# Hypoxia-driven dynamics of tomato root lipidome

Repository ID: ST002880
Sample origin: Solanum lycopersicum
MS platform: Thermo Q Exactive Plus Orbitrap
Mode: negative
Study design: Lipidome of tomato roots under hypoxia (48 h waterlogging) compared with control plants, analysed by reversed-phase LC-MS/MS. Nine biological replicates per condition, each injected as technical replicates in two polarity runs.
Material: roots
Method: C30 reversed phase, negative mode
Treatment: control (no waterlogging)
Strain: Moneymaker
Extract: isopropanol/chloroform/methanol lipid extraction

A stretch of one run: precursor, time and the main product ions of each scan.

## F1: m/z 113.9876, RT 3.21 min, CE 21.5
68.9942 (100), 69.9976 (93), 97.9298 (64), 113.9879 (19)

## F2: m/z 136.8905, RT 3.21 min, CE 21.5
63.0047 (1), 69.9280 (14), 93.0332 (15), 136.8905 (100)

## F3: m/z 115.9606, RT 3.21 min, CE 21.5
99.9243 (100)

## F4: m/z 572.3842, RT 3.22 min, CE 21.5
56.9304 (5), 224.0690 (4), 287.2862 (31), 288.2930 (6), 325.3209 (2), 512.3627 (100), 512.4396 (4), 513.3693 (19)

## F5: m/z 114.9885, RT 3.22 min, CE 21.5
68.9943 (5), 97.9300 (8), 99.9244 (100)

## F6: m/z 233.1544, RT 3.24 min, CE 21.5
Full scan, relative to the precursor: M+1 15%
69.8794 (3), 69.8837 (4), 83.0486 (1), 120.9478 (1), 173.7897 (1), 188.9428 (1), 233.1543 (100)

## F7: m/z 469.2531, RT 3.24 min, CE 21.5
68.9078 (36), 68.9939 (4), 112.9842 (35), 116.1285 (2), 131.0595 (3), 162.0263 (1), 163.0325 (44), 337.2150 (3), 469.2484 (100)

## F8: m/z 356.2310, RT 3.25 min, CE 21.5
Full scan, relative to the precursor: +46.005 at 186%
70.8770 (12), 70.8812 (6), 99.9249 (4), 179.1063 (6), 180.1103 (9), 215.8445 (4), 299.1611 (21), 338.2212 (13), 341.2077 (41), 356.2311 (100)

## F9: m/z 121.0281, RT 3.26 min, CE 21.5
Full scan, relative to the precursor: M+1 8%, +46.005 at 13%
53.0173 (2), 121.0282 (100)

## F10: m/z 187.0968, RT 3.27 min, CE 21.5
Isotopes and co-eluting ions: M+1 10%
59.0122 (4), 70.0629 (14), 70.0673 (9), 113.9247 (7), 125.0959 (44), 142.8969 (6), 143.8978 (4), 158.8925 (8), 159.8931 (6), 187.0970 (100)

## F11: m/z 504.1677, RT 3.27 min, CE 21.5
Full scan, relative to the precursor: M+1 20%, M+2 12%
56.0198 (6), 150.0005 (6), 163.0326 (8), 164.0358 (4), 165.0287 (13), 166.0312 (6), 258.0041 (2), 292.8288 (3), 450.1227 (2), 504.1677 (100)

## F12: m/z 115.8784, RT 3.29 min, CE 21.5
70.7488 (11), 99.9243 (100)

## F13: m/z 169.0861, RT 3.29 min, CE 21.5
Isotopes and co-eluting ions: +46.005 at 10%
71.0279 (27), 91.9315 (6), 97.0643 (9), 101.9113 (6), 109.8808 (5), 125.0596 (7), 125.0960 (100), 169.0859 (51)

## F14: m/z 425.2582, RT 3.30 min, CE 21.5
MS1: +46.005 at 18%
118.8340 (2), 182.8873 (2), 283.9999 (2), 315.1819 (2), 371.7770 (2), 401.4422 (2), 425.2580 (100)

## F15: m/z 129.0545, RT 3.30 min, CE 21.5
58.0679 (18), 84.9371 (19), 84.9835 (50), 85.0281 (91), 97.9298 (22), 99.9241 (100), 129.0548 (40)

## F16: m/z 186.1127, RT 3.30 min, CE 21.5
125.0960 (51), 141.9035 (6), 158.8921 (7), 186.1127 (100)

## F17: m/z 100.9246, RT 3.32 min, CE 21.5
99.9243 (28), 100.9023 (1), 100.9246 (25), 100.9321 (100), 100.9657 (1)

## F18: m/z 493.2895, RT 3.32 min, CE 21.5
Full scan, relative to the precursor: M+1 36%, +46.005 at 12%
69.0251 (12), 69.0293 (3), 163.0325 (100), 493.2896 (10)

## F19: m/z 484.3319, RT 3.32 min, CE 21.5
53.0028 (2), 196.0374 (11), 214.0493 (2), 287.2864 (100), 288.2931 (12), 314.9474 (2), 340.6983 (2), 352.2006 (3), 484.3317 (95)

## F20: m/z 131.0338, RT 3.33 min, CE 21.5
71.0499 (3), 71.0547 (11), 71.0585 (7), 71.0617 (3), 85.0643 (5), 87.0439 (14), 98.9380 (7), 99.9245 (32), 113.9249 (100), 131.0337 (9)

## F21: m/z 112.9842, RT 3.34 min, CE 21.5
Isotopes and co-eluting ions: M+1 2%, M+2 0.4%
68.9942 (100), 112.9842 (9)

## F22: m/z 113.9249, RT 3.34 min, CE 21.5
68.9942 (15), 69.9976 (15), 97.9298 (11), 113.9249 (100)

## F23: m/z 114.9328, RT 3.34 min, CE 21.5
68.9942 (8), 97.9298 (11), 99.9243 (96), 114.9327 (100)

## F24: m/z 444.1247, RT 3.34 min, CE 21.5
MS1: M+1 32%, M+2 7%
99.9243 (59), 100.9321 (13), 114.0568 (2), 115.9194 (31), 124.0612 (2), 144.9223 (40), 216.1030 (2), 399.1271 (100), 400.1350 (5)

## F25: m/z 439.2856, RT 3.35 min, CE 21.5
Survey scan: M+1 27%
163.0328 (3), 313.8216 (2), 369.7297 (2), 439.2855 (100)

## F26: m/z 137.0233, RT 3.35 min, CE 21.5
65.0548 (9), 93.0330 (100), 123.8570 (9), 137.0233 (89)

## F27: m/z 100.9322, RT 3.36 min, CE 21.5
68.8808 (4), 68.8851 (4), 100.9322 (100)

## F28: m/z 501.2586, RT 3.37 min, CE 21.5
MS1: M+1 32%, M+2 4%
163.0325 (100), 325.1379 (2), 501.2581 (28)

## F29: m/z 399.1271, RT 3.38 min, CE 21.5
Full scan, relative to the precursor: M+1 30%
69.0571 (15), 69.0613 (3), 99.9247 (1), 100.9322 (1), 115.9192 (2), 271.9379 (1), 289.1071 (1), 302.9854 (1), 381.1166 (2), 399.1270 (100)

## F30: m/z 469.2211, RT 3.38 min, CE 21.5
68.9050 (67), 68.9942 (7), 88.0052 (3), 100.9235 (2), 109.9690 (3), 112.9842 (71), 116.1574 (2), 131.0600 (4), 162.0252 (6), 163.0326 (100)
